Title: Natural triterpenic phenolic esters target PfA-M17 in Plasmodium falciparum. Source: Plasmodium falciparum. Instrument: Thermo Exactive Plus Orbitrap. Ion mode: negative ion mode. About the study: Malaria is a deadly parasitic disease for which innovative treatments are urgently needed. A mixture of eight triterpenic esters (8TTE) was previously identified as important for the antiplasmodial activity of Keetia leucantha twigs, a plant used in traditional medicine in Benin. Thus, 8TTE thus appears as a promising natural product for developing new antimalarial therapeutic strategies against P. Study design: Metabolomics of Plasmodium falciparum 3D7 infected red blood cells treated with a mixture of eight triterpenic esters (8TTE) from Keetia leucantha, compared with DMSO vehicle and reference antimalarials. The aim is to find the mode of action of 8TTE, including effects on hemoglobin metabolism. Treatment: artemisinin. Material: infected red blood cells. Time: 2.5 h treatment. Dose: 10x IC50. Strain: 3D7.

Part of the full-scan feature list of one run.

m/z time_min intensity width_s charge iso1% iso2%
285.181 18.27 6.4e5 14 - - -
252.196 18.27 5.9e5 5 - - -
596.425 18.27 5.6e5 4 1 29 -
298.237 18.27 4.7e5 6 - - -
439.316 18.28 1.6e6 11 - - -
425.337 18.28 8.2e5 8 1 25 -
481.399 18.28 4.5e5 6 - - -
421.305 18.29 2.7e6 7 1 26 -
353.279 18.29 2.3e6 9 1 26 -
284.149 18.29 1.2e6 9 1 15 -
283.154 18.29 8.6e5 9 - - -
354.263 18.29 5.4e5 7 - - -
468.306 18.30 3.2e6 4 1 27 -
526.420 18.30 8.1e5 4 1 32 -
506.358 18.30 5.4e5 8 1 36 -
355.295 18.30 5.2e5 10 - - -
340.284 18.30 3.5e5 6 - - -
301.212 18.31 1.5e6 18 1 17 -
453.441 18.31 1.4e6 7 1 31 -
383.254 18.31 7.3e5 5 - - -
327.264 18.31 6.2e5 7 - - -
315.264 18.31 4.2e5 6 - - -
536.368 18.32 1.3e6 6 1 26 -
452.311 18.32 1.3e6 5 1 26 -
270.164 18.32 7.1e5 5 - - -
292.118 18.32 4.1e5 4 - - -
440.319 18.32 4.1e5 11 - - -
309.217 18.33 7.0e5 6 - - -
362.217 18.33 6.1e5 6 - - -
520.373 18.33 4.2e5 5 - - -
269.087 18.33 4.1e5 19 - - -
342.300 18.33 3.7e5 8 - - -
267.123 18.33 3.6e5 4 - - -
428.311 18.34 1.8e6 12 1 23 -
293.186 18.34 6.8e5 5 - - -
493.326 18.34 5.9e5 18 - - -
436.316 18.34 5.3e5 8 1 27 -
251.175 18.35 2.8e6 5 1 16 -
262.180 18.35 3.6e5 6 - - -
296.221 18.37 1.8e6 5 1 17 -
373.233 18.37 9.6e5 8 1 21 -
299.196 18.37 7.0e5 10 - - -
556.357 18.37 6.8e5 5 1 27 -
329.207 18.37 6.6e5 11 1 18 -
276.180 18.37 3.6e5 6 - - -
509.321 18.38 8.1e5 5 1 36 -
481.326 18.38 1.3e6 8 1 29 -
438.284 18.38 7.1e5 5 1 27 -
298.165 18.39 1.7e6 4 1 21 -
475.277 18.39 3.7e5 4 - - -
440.300 18.39 3.5e5 5 - - -
523.336 18.40 2.3e6 5 1 27 -
311.196 18.40 2.0e6 6 1 16 -
454.279 18.40 1.8e6 4 1 24 -
456.295 18.41 1.5e6 6 1 27 -
595.394 18.41 1.3e6 5 1 32 -
526.336 18.41 1.3e6 4 1 26 -
470.310 18.41 5.3e5 4 1 19 -
261.196 18.41 5.2e5 7 - - -
472.326 18.41 5.2e5 4 - - -
470.330 18.41 4.7e5 7 - - -
459.294 18.41 4.3e5 4 - - -
458.310 18.41 4.0e5 6 - - -
482.310 18.41 3.5e5 6 - - -
525.352 18.42 4.0e6 6 1 31 5
528.352 18.42 3.8e6 4 1 28 5
541.383 18.42 1.1e6 5 1 29 -
612.420 18.42 4.1e5 8 1 34 -
527.368 18.43 1.4e6 7 1 33 -
411.321 18.43 7.0e5 7 1 24 -
529.383 18.43 6.3e5 7 1 28 -
368.315 18.43 4.8e5 6 - - -
542.379 18.43 4.2e5 6 - - -
598.441 18.44 1.0e6 6 1 33 -
491.347 18.44 7.9e5 4 1 31 -
334.178 18.44 7.0e5 6 - - -
553.383 18.44 6.2e5 6 1 30 -
266.139 18.45 2.0e6 5 1 15 -
326.213 18.46 7.1e5 6 1 20 -
294.242 18.47 6.7e5 7 1 19 -
599.425 18.47 5.5e5 5 1 38 -
360.291 18.47 4.6e5 5 - - -
367.295 18.48 1.7e6 6 1 25 -
601.404 18.48 6.7e5 4 1 33 -
250.180 18.48 6.4e5 9 - - -
332.222 18.48 5.0e5 5 - - -
318.190 18.48 4.8e5 6 - - -
352.211 18.48 4.4e5 6 - - -
582.446 18.48 3.8e5 8 - - -
429.331 18.49 5.1e5 9 - - -
362.217 18.50 1.3e6 13 1 20 -
356.206 18.51 3.3e6 6 1 19 -
469.363 18.51 1.2e6 14 1 27 -
283.238 18.51 8.1e5 6 1 17 -
285.180 18.51 6.9e5 6 - - -
493.363 18.51 5.6e5 11 1 30 -
636.493 18.51 4.3e5 7 1 37 -
581.414 18.52 1.6e6 6 1 36 -
547.409 18.52 8.6e5 5 1 34 -
583.430 18.52 8.1e5 5 1 31 -
